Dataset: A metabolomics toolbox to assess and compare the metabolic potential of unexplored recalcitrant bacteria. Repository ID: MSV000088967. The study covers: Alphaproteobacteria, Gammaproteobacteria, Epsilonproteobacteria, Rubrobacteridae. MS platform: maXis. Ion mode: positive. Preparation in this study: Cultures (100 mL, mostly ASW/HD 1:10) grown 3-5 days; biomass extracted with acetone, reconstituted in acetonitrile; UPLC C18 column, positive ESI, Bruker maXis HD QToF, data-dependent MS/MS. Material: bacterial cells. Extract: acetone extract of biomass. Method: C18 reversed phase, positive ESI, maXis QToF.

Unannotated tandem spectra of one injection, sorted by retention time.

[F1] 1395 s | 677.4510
307.2649 2
309.2806 4
675.4892 4
677.4529 100

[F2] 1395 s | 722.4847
655.4391 4
656.4454 9
656.4826 4
656.9501 7
720.4722 5
720.9776 4
722.4863 100

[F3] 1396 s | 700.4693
90.9769 3
226.9527 6
309.2794 3
362.9276 4
634.4411 5
665.4461 2
698.4591 3
698.9607 3
700.4726 100

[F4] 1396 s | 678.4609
307.2630 2
309.2796 2
310.2835 1
676.4980 1
676.9411 1
678.4597 100

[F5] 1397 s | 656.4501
95.0858 1
307.2639 1
309.2778 1
656.4462 100

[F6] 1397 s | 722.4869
655.4376 3
656.4480 6
720.4720 3
722.4866 100

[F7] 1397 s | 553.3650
553.3636 100

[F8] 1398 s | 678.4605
307.2643 1
309.2805 2
310.2845 1
676.4442 1
676.9489 1
678.4601 100

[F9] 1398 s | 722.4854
655.4428 3
656.4448 3
722.4869 100

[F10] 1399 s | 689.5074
435.2837 5
648.4572 7
655.4404 7
655.9415 8
656.4449 14
656.9484 15
657.4496 7
686.9573 9
687.1328 4
687.4664 28
687.9675 25
689.5067 100

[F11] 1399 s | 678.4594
307.2637 1
308.2682 1
309.2786 2
310.2821 1
678.4598 100

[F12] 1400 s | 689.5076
648.4617 6
649.4670 3
655.4444 5
656.4481 11
656.9495 8
686.9556 6
687.1332 3
687.4658 29
687.9666 20
689.5075 100

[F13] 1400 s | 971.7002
226.9520 2
971.7007 100

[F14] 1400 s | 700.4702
90.9771 1
226.9524 2
294.9393 1
307.2625 1
309.2789 2
362.9271 1
634.4452 2
698.4556 1
700.4725 100

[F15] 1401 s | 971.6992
226.9526 1
971.6984 100

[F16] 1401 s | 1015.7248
733.4719 2
1015.7249 100

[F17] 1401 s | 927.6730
925.6754 4
927.6734 100

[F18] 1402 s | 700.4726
90.9769 1
226.9510 2
307.2628 2
309.2784 3
362.9268 1
634.4456 1
700.4713 100

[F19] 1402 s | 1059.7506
649.4625 2
777.4957 3
859.5728 2
924.6688 2
1059.7506 100

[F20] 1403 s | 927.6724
925.6730 3
927.6734 100

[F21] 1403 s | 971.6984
689.4450 1
771.5208 1
971.6986 100

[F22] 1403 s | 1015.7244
733.4699 2
815.5497 2
1015.7256 100

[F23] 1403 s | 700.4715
90.9765 1
226.9510 2
307.2630 2
309.2786 2
634.4427 1
700.4718 100

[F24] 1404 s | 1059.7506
777.4952 2
859.5721 2
924.6692 2
1059.7507 100

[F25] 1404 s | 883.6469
883.6469 100

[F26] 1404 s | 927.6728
645.4195 1
925.6711 3
927.6729 100

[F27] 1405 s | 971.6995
971.6992 100

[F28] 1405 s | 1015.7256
733.4680 2
815.5457 2
1015.7256 100

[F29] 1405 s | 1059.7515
777.4998 2
859.5747 2
924.6655 2
1059.7520 100

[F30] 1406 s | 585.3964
227.1995 1
585.3962 100
